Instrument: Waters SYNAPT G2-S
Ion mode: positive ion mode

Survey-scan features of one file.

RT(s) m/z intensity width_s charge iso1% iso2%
885 292.200 2.6e2 3 - - -
885 551.287 2.8e2 4 - - -
887 517.303 3.1e2 4 - - -
887 294.670 2.4e2 3 - - -
887 222.033 3.2e2 3 - - -
887 531.293 3.1e2 3 - - -
887 507.257 2.9e2 4 1 45 -
887 351.239 2.8e2 5 - - -
887 408.261 2.4e2 4 - - -
887 488.282 2.3e2 3 - - -
887 621.304 4.0e2 3 - - -
887 435.243 3.6e2 5 - - -
887 345.712 2.5e2 1 - - -
888 546.310 4.3e2 2 - - -
888 465.264 4.1e2 9 - - -
888 408.253 2.4e2 3 - - -
888 295.192 2.7e2 3 - - -
888 279.094 3.6e2 4 - - -
888 370.288 2.6e2 4 - - -
888 533.293 2.3e2 2 - - -
888 501.286 3.1e2 3 - - -
889 634.394 3.4e2 4 - - -
889 311.193 2.7e2 1 - - -
889 325.213 3.1e2 4 - - -
889 407.222 2.7e2 8 - - -
889 418.238 2.7e2 7 - - -
889 566.336 2.5e2 2 - - -
889 508.321 4.1e2 3 - - -
890 434.259 2.8e2 3 - - -
890 351.223 2.3e2 2 - - -
891 339.229 2.4e2 10 - - -
891 275.050 4.3e2 4 - - -
891 407.261 3.3e2 3 - - -
891 489.275 2.3e2 3 - - -
891 557.301 3.3e2 3 1 36 -
891 500.296 2.6e2 2 - - -
891 740.466 3.5e2 2 1 46 -
891 506.274 2.8e2 3 - - -
891 589.384 2.3e2 2 - - -
892 336.230 3.7e2 3 - - -
892 213.161 2.5e2 2 - - -
892 263.077 3.4e2 5 - - -
892 475.252 3.1e2 4 - - -
892 487.277 2.4e2 2 - - -
893 530.292 3.5e2 5 - - -
893 551.283 2.9e2 3 - - -
893 451.251 2.5e2 2 - - -
893 565.340 2.4e2 4 - - -
893 292.205 2.9e2 3 - - -
893 566.337 2.9e2 1 - - -
893 520.317 2.6e2 2 - - -
893 479.270 4.1e2 5 - - -
893 340.225 2.5e2 6 - - -
894 591.387 3.1e2 2 - - -
894 396.251 2.9e2 1 - - -
894 520.325 4.6e2 6 - - -
894 500.296 4.3e2 2 - - -
894 434.257 2.8e2 2 - - -
894 273.664 2.5e2 4 - - -
894 403.261 4.0e2 1 - - -
894 473.287 2.8e2 4 - - -
894 492.312 2.3e2 3 - - -
894 502.297 2.6e2 1 - - -
894 380.753 2.3e2 1 - - -
895 431.222 3.7e2 6 - - -
895 294.670 3.4e2 1 2 47 -
895 256.965 2.7e2 2 - - -
895 499.289 4.2e2 2 - - -
895 619.371 4.1e2 1 - - -
895 318.202 3.0e2 3 - - -
895 435.248 2.7e2 2 - - -
895 508.324 3.6e2 4 - - -
895 394.254 2.5e2 1 - - -
895 395.260 2.5e2 7 - - -
896 517.307 3.6e2 3 - - -
896 332.227 2.6e2 3 - - -
896 475.245 2.4e2 4 - - -
896 506.271 2.4e2 6 - - -
896 517.301 3.2e2 3 - - -
896 543.325 3.2e2 1 - - -
896 370.291 2.7e2 3 - - -
896 336.229 4.1e2 3 - - -
896 621.314 3.1e2 1 - - -
896 382.255 2.5e2 3 - - -
896 238.138 2.3e2 4 - - -
896 295.193 3.1e2 6 - - -
896 562.321 2.9e2 1 - - -
896 651.301 2.7e2 2 - - -
896 403.760 3.5e2 1 - - -
897 479.263 3.4e2 1 - - -
897 619.376 2.8e2 1 - - -
897 564.326 2.9e2 1 - - -
897 434.258 2.6e2 2 - - -
897 339.224 2.4e2 1 - - -
897 396.252 2.4e2 5 - - -
897 387.196 2.3e2 8 - - -
897 318.198 3.2e2 5 - - -
897 643.376 2.4e2 2 - - -
897 371.196 2.4e2 2 - - -
897 518.304 2.5e2 1 - - -
897 634.386 2.4e2 2 - - -
898 546.313 2.9e2 6 - - -
898 479.266 3.4e2 6 - - -
898 521.322 3.2e2 3 - - -
898 297.194 2.7e2 5 - - -
898 348.194 2.4e2 5 - - -
898 407.221 3.6e2 3 - - -
898 475.249 3.4e2 4 - - -
898 543.319 2.7e2 6 - - -
898 140.003 2.9e2 6 - - -
898 479.278 2.9e2 3 - - -
898 784.492 2.3e2 5 - - -
901 295.198 2.8e2 2 - - -
901 260.669 4.4e2 4 - - -
901 222.035 3.2e2 1 - - -
901 434.264 2.6e2 3 - - -
902 191.147 4.7e2 4 - - -
902 623.305 2.6e2 5 - - -
902 246.069 2.8e2 2 - - -
902 500.293 2.4e2 3 - - -
902 500.275 4.5e2 2 - - -
902 621.312 3.6e2 1 - - -
902 562.312 2.3e2 4 1 47 -
902 350.719 2.3e2 1 - - -
902 394.254 3.2e2 2 - - -
902 566.337 2.6e2 1 - - -
903 431.223 3.6e2 5 - - -
903 551.326 4.0e2 2 - - -
903 507.265 3.4e2 3 - - -
903 279.096 2.9e2 3 - - -
903 479.271 2.6e2 2 - - -
903 506.266 2.5e2 3 - - -
903 623.300 2.5e2 1 - - -
903 158.998 2.4e2 1 - - -
903 352.198 2.9e2 2 - - -
903 508.328 2.3e2 2 - - -
903 744.183 2.3e2 4 - - -
904 545.317 4.0e2 2 - - -
904 403.265 2.8e2 2 - - -
904 565.327 2.7e2 2 - - -
904 294.668 2.9e2 3 - - -
904 295.192 2.4e2 1 - - -
904 432.219 2.3e2 3 - - -
904 292.203 3.9e2 4 - - -
904 589.389 2.6e2 1 - - -
904 828.520 2.6e2 3 - - -
904 502.288 2.4e2 5 - - -
905 500.302 2.4e2 2 - - -
905 318.200 4.3e2 5 - - -
905 311.192 4.2e2 2 - - -
905 559.316 2.9e2 3 - - -
905 395.261 2.9e2 1 - - -
905 507.252 2.6e2 2 - - -
905 474.296 2.3e2 1 - - -
905 434.255 3.0e2 2 - - -
905 634.383 2.5e2 1 - - -
905 479.278 2.8e2 3 - - -
905 473.287 2.8e2 9 - - -
906 507.322 4.0e2 4 - - -
906 435.238 2.4e2 1 - - -
906 339.230 4.6e2 1 - - -
906 318.202 4.6e2 2 - - -
906 592.382 2.6e2 2 - - -
906 545.292 2.3e2 3 - - -
906 222.030 2.7e2 1 - - -
906 486.287 2.4e2 2 - - -
906 111.092 2.5e2 5 - - -
906 413.316 2.5e2 4 - - -
907 562.316 3.4e2 2 - - -
907 254.666 2.5e2 2 - - -
907 374.258 2.3e2 2 - - -
907 310.690 4.6e2 1 - - -
907 403.266 3.1e2 1 - - -
907 622.305 3.1e2 5 - - -
907 395.764 3.4e2 3 - - -
907 557.302 2.5e2 4 - - -
907 273.663 2.5e2 1 - - -
907 530.290 2.4e2 10 - - -
907 246.070 3.0e2 1 - - -
907 546.307 2.8e2 6 - - -
907 473.293 2.6e2 3 - - -
907 350.721 2.9e2 2 - - -
907 332.229 2.3e2 3 - - -
908 489.263 2.4e2 1 - - -
908 263.077 4.0e2 2 - - -
909 569.342 2.4e2 6 - - -
909 520.325 3.9e2 2 - - -
909 147.012 3.5e2 3 - - -
909 310.692 3.9e2 3 - - -
909 532.309 2.3e2 1 - - -
910 403.259 3.8e2 1 2 68 -
910 623.303 3.2e2 2 1 62 -
910 591.374 2.9e2 5 - - -
910 408.256 2.5e2 3 - - -
910 611.346 2.4e2 6 - - -
910 507.323 3.2e2 3 - - -
910 549.333 2.3e2 6 - - -
911 486.287 3.0e2 2 - - -
911 287.686 2.6e2 2 - - -
911 222.033 3.5e2 3 - - -
911 520.329 2.4e2 2 - - -
911 475.252 2.3e2 4 - - -
911 517.309 3.5e2 3 - - -
912 231.635 2.5e2 1 - - -
912 318.202 3.8e2 4 - - -
912 486.281 3.4e2 6 - - -
912 546.299 2.6e2 5 - - -
912 623.304 2.3e2 3 - - -
912 537.265 2.4e2 7 - - -
914 332.230 2.7e2 4 - - -
914 634.405 2.5e2 1 - - -
914 246.070 2.3e2 5 - - -
914 407.222 3.8e2 3 - - -
914 501.284 2.4e2 6 - - -
914 565.336 3.4e2 3 - - -
914 473.292 3.3e2 6 - - -
914 623.310 2.9e2 1 - - -
914 666.316 2.9e2 4 - - -
914 273.664 2.6e2 8 - - -
914 191.149 3.9e2 3 - - -
914 507.256 3.9e2 10 - - -
914 254.167 3.0e2 1 - - -
914 297.195 2.5e2 1 - - -
915 473.285 3.5e2 4 - - -
916 506.272 4.0e2 2 - - -
916 310.693 3.9e2 7 - - -
916 295.194 3.3e2 2 - - -
916 500.296 2.9e2 4 - - -
916 260.167 4.5e2 4 - - -
916 565.332 4.2e2 2 - - -
916 479.280 2.4e2 6 - - -
916 434.258 4.6e2 2 - - -
916 434.262 3.6e2 1 - - -
916 222.030 2.6e2 2 - - -
916 382.256 2.6e2 2 2 34 -
917 635.395 2.6e2 2 - - -
917 430.236 2.6e2 2 - - -
917 292.206 2.5e2 3 - - -
917 531.280 2.3e2 1 - - -
917 465.268 3.5e2 1 - - -
917 465.263 4.7e2 4 - - -
917 294.670 4.0e2 2 - - -
917 474.294 2.4e2 2 1 46 -
917 537.268 2.3e2 3 - - -
917 336.227 3.8e2 1 1 28 -
917 507.322 2.8e2 3 - - -
918 69.034 2.8e2 1 - - -
918 168.620 3.2e2 2 - - -
918 552.317 2.8e2 3 - - -
918 350.720 2.5e2 3 - - -
918 565.339 3.5e2 2 - - -
918 295.197 3.0e2 4 - - -
918 464.252 2.4e2 1 - - -
918 619.371 2.5e2 2 - - -
918 620.376 2.4e2 3 - - -
918 332.229 3.7e2 3 - - -
919 403.260 3.2e2 4 - - -
919 486.285 2.5e2 1 - - -
919 519.327 4.7e2 3 - - -
919 309.185 2.6e2 1 - - -
919 111.092 2.4e2 13 - - -
920 395.267 3.8e2 2 2 51 -
920 279.093 3.6e2 3 - - -
920 435.254 2.6e2 1 - - -
920 191.149 3.8e2 3 - - -
920 246.068 3.4e2 1 - - -
920 545.291 3.0e2 2 - - -
920 507.326 2.3e2 2 - - -
920 254.168 2.9e2 1 - - -
920 297.194 2.3e2 4 - - -
920 147.012 3.9e2 4 - - -
920 475.248 2.4e2 3 - - -
921 408.259 2.4e2 8 - - -
921 611.347 2.5e2 6 - - -
921 479.265 2.6e2 3 - - -
921 489.318 2.4e2 2 - - -
921 506.276 4.4e2 2 - - -
921 295.222 2.8e2 2 - - -
922 395.263 4.3e2 1 - - -
922 222.032 3.6e2 3 - - -
922 427.329 2.3e2 2 - - -
922 507.260 4.1e2 3 - - -
922 295.194 4.0e2 2 - - -
922 351.223 2.9e2 1 - - -
922 383.295 2.7e2 4 - - -
923 569.338 3.6e2 4 - - -
923 352.197 3.2e2 1 - - -
923 246.071 3.0e2 3 - - -
923 532.311 2.4e2 3 - - -
923 485.282 3.5e2 3 - - -
923 552.287 2.5e2 2 - - -
923 170.130 2.3e2 2 - - -
924 413.314 4.3e2 6 - - -
924 549.330 2.6e2 1 - - -
924 273.667 2.7e2 1 - - -
924 292.205 3.4e2 1 - - -
924 479.279 3.3e2 2 - - -
924 592.384 2.4e2 2 - - -
924 635.396 2.3e2 1 - - -
924 507.322 2.3e2 3 - - -
924 621.307 4.2e2 5 1 38 -
924 611.349 2.6e2 2 - - -
925 463.253 3.4e2 7 - - -
925 531.320 2.7e2 7 - - -
925 506.277 3.3e2 3 - - -
925 310.692 3.6e2 6 2 51 -
926 619.376 3.9e2 3 - - -
926 403.258 3.1e2 3 - - -
926 552.321 3.1e2 2 - - -
926 158.996 2.6e2 4 - - -
926 395.767 2.4e2 3 - - -
926 551.277 4.1e2 5 - - -
926 620.378 3.0e2 5 - - -
926 129.103 2.5e2 4 - - -
927 382.256 2.3e2 4 - - -
927 279.095 3.6e2 6 - - -
927 295.197 3.2e2 6 - - -
927 411.227 3.0e2 3 - - -
928 168.618 4.3e2 6 - - -
928 292.203 4.2e2 5 - - -
928 254.165 3.2e2 2 - - -
928 666.322 2.3e2 5 - - -
928 427.328 2.9e2 6 - - -
929 517.311 4.0e2 4 - - -
929 388.722 3.4e2 2 - - -
929 332.228 3.0e2 7 - - -
929 549.333 2.4e2 7 - - -
929 566.330 2.5e2 3 - - -
929 500.291 2.4e2 3 - - -
930 295.695 2.5e2 3 - - -
930 403.262 2.8e2 1 - - -
930 531.324 2.6e2 1 - - -
930 435.238 2.3e2 1 - - -
930 316.190 3.5e2 1 - - -
930 291.174 2.8e2 3 - - -
930 545.307 2.6e2 2 - - -
930 565.335 4.7e2 4 - - -
931 551.278 3.4e2 2 - - -
931 350.721 3.2e2 1 - - -
931 158.997 2.8e2 4 - - -
931 430.240 2.4e2 3 - - -
931 492.310 2.7e2 4 - - -
931 273.664 3.6e2 8 - - -
932 499.291 4.0e2 3 - - -
932 328.709 2.5e2 2 - - -
932 383.293 3.2e2 2 - - -
932 506.270 3.7e2 5 - - -
932 545.304 2.4e2 2 - - -
933 552.316 3.2e2 1 - - -
933 427.332 2.6e2 5 - - -
933 566.345 2.3e2 4 - - -
933 499.297 3.6e2 3 1 34 -
933 318.199 3.6e2 3 - - -
933 413.313 3.0e2 5 - - -
933 665.322 2.8e2 2 - - -
933 246.069 3.0e2 1 - - -
933 544.314 2.6e2 2 - - -
933 545.313 2.3e2 1 - - -
934 589.382 3.2e2 2 - - -
934 388.719 3.0e2 2 - - -
934 500.286 3.4e2 1 - - -
934 518.314 2.3e2 2 - - -
934 591.377 4.4e2 2 - - -
934 507.326 2.9e2 1 - - -
935 565.329 4.2e2 1 - - -
935 139.124 2.6e2 1 - - -
935 611.348 3.4e2 4 - - -
935 370.290 3.0e2 2 - - -
935 566.337 3.5e2 9 - - -
935 506.268 3.2e2 2 - - -
935 350.725 2.9e2 1 - - -
935 479.279 3.5e2 3 - - -
935 403.259 3.1e2 5 - - -
935 318.205 2.7e2 2 - - -
935 279.095 2.8e2 2 - - -
936 246.067 3.0e2 2 - - -
936 619.381 2.8e2 2 - - -
936 316.191 2.8e2 2 - - -
936 254.162 3.1e2 1 - - -
936 562.318 2.3e2 4 - - -
936 569.337 4.4e2 1 1 45 -
936 295.193 3.1e2 2 - - -
937 506.274 3.9e2 5 - - -
937 332.228 3.4e2 2 - - -
937 499.294 3.8e2 3 - - -
937 492.312 3.7e2 5 - - -
937 351.220 2.4e2 1 - - -
937 413.316 2.3e2 1 - - -
937 566.331 3.2e2 6 - - -
937 408.253 2.6e2 1 - - -
937 479.273 3.3e2 1 - - -
937 246.071 2.4e2 2 - - -
938 507.327 2.3e2 2 - - -
938 619.379 2.5e2 4 - - -
938 273.062 3.3e2 1 - - -
938 418.239 2.5e2 1 - - -
938 296.699 2.3e2 4 - - -
938 501.283 2.7e2 6 - - -
938 367.274 2.4e2 1 - - -
938 408.259 3.5e2 3 - - -
